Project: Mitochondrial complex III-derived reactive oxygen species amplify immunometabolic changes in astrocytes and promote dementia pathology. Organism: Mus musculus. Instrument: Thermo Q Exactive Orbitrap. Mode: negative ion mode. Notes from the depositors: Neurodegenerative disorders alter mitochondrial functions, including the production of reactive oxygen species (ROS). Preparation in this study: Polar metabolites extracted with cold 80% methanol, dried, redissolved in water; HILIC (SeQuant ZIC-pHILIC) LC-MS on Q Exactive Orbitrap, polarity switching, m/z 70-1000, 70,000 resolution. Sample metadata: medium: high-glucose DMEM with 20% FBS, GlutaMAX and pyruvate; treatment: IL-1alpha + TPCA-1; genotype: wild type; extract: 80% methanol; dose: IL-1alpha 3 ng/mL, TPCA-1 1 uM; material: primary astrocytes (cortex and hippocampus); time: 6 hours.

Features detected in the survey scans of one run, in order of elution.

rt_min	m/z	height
3.94	94.041	4.4e4
3.94	162.078	4.1e4
3.94	210.078	4.1e4
3.94	212.094	4.0e4
3.94	168.078	3.9e4
3.94	214.073	3.7e4
3.94	137.047	3.6e4
3.94	158.072	3.2e4
3.97	112.015	1.5e5
4.01	236.093	4.0e4
4.14	206.082	1.6e5
4.14	202.108	7.6e4
4.19	122.025	4.2e5
4.19	150.056	2.1e5
4.19	204.043	1.5e5
4.19	131.071	9.7e4
4.19	147.012	7.5e4
4.19	206.040	5.4e4
4.27	165.055	9.6e4
4.29	217.108	3.9e4
4.32	169.087	7.9e4
4.34	173.118	3.9e4
4.38	495.060	3.3e4
4.42	371.059	1.8e5
4.45	411.007	1.2e5
4.45	435.051	1.2e5
4.47	375.030	1.5e5
4.47	438.026	4.2e4
4.47	729.087	3.4e4
4.49	160.842	7.7e4
4.49	457.034	7.4e4
4.49	353.071	4.8e4
4.49	353.066	4.5e4
4.49	372.062	3.8e4
4.51	172.098	3.6e5
4.51	162.839	6.4e4
4.51	447.078	4.2e4
4.51	432.989	3.7e4
4.55	265.041	5.1e4
4.55	116.043	4.0e4
4.55	372.156	3.4e4
4.55	517.042	3.3e4
4.58	263.044	1.4e5
4.58	287.088	6.5e4
4.58	290.063	3.2e4
4.60	227.067	1.4e5
4.64	156.912	1.4e5
4.64	112.922	3.5e4
4.66	158.910	8.0e4
4.66	100.985	4.7e4
4.80	192.066	3.8e5
4.80	158.082	1.9e5
4.93	128.018	3.2e4
5.06	169.991	3.5e4
5.06	126.002	3.4e4
5.08	155.002	4.3e5
5.13	209.045	3.0e5
5.15	188.093	5.3e4
5.15	215.105	3.8e4
5.19	190.054	3.2e5
5.19	122.033	5.0e4
5.21	249.063	9.1e4
5.24	234.976	3.4e4
5.28	179.054	1.2e5
5.30	232.975	1.0e5
5.30	134.061	3.8e4
5.35	260.054	4.8e4
5.37	121.052	4.2e5
5.37	136.051	4.1e5
5.37	148.052	3.9e5
5.37	150.067	3.5e5
5.37	171.067	3.1e5
5.37	145.052	2.9e5
5.37	159.067	2.9e5
5.37	130.041	2.8e5
5.37	163.062	2.5e5
5.37	157.052	2.2e5
5.37	173.083	2.0e5
5.37	147.068	1.9e5
5.37	162.067	1.6e5
5.37	134.072	1.5e5
5.37	175.062	1.5e5
5.37	146.072	1.4e5
5.37	121.041	1.3e5
5.37	144.057	1.3e5
5.37	138.067	1.3e5
5.37	189.078	1.2e5
5.37	186.078	1.2e5
5.37	198.078	1.2e5
5.37	135.068	1.2e5
5.37	158.072	1.1e5
5.37	107.025	1.0e5
5.37	187.062	9.0e4
5.37	200.094	8.7e4
5.37	154.062	8.3e4
5.37	160.063	8.0e4
5.37	172.062	7.7e4
5.37	166.062	7.4e4
5.37	160.051	7.4e4
5.37	216.089	7.2e4
5.37	205.073	7.2e4
5.37	161.083	7.2e4
5.37	108.020	7.0e4
5.37	201.078	7.0e4
5.37	164.083	6.7e4
5.37	210.078	6.7e4
5.37	225.089	6.5e4
5.37	183.067	6.5e4
5.37	212.094	6.5e4
5.37	81.046	6.4e4
5.37	180.078	6.0e4
5.37	191.094	5.9e4
5.37	192.078	5.9e4
5.37	174.067	5.8e4
5.37	228.089	5.8e4
5.37	214.073	5.7e4
5.37	174.078	5.6e4
5.37	203.094	5.1e4
5.37	176.083	5.0e4
5.37	213.089	4.8e4
5.37	196.062	4.8e4
5.37	156.057	4.4e4
5.37	190.073	4.3e4
5.37	168.078	4.1e4
5.37	110.044	4.0e4
5.37	204.089	4.0e4
5.37	236.009	3.9e4
5.37	237.089	3.8e4
5.37	207.089	3.7e4
5.37	94.041	3.5e4
5.37	165.078	3.5e4
5.37	190.062	3.5e4
5.37	151.062	3.4e4
5.37	243.099	3.4e4
5.37	227.105	3.3e4
5.37	192.089	3.3e4
5.37	219.089	3.3e4
5.37	201.089	3.2e4
5.43	116.972	3.1e5
5.43	188.035	7.9e4
5.43	174.023	4.1e4
5.46	241.018	3.5e4
5.48	198.088	4.2e5
5.48	204.970	5.3e4
5.52	155.002	4.2e5
5.52	118.969	1.0e5
5.52	323.021	3.5e4
5.57	234.080	2.5e5
5.57	194.046	4.4e4
5.57	201.016	3.2e4
5.59	107.036	3.9e5
5.59	232.975	9.0e4
5.61	121.041	7.0e4
5.65	258.984	9.4e4
5.65	340.987	6.3e4
5.65	260.981	4.0e4
5.68	122.025	3.2e5
5.68	422.990	3.7e4
5.70	136.051	4.1e5
5.70	131.036	3.9e5
5.70	134.036	3.8e5
5.70	147.067	3.8e5
5.70	157.052	3.6e5
5.70	162.067	3.4e5
5.70	173.083	3.4e5
5.70	130.041	3.3e5
5.70	232.975	3.3e5
5.70	175.062	2.9e5
5.70	118.041	2.8e5
5.70	163.062	2.8e5
5.70	146.072	2.6e5
5.70	138.067	2.5e5
5.70	135.068	2.4e5
5.70	189.078	2.4e5
5.70	144.057	2.2e5
5.70	198.078	2.0e5
5.70	134.072	1.8e5
5.70	186.078	1.8e5
5.70	158.072	1.8e5
5.70	160.062	1.7e5
5.70	135.056	1.7e5
5.70	200.094	1.6e5
5.70	121.041	1.6e5
5.70	184.062	1.5e5
5.70	202.073	1.4e5
5.70	166.062	1.4e5
5.70	164.083	1.3e5
5.70	172.062	1.3e5
5.70	160.051	1.3e5
5.70	187.062	1.3e5
5.70	180.078	1.2e5
5.70	216.089	1.1e5
5.70	201.078	1.1e5
5.70	178.062	1.1e5
5.70	141.067	1.1e5
5.70	212.094	1.1e5
5.70	154.062	1.1e5
5.70	225.089	1.1e5
5.70	205.073	1.1e5
5.70	174.067	1.1e5
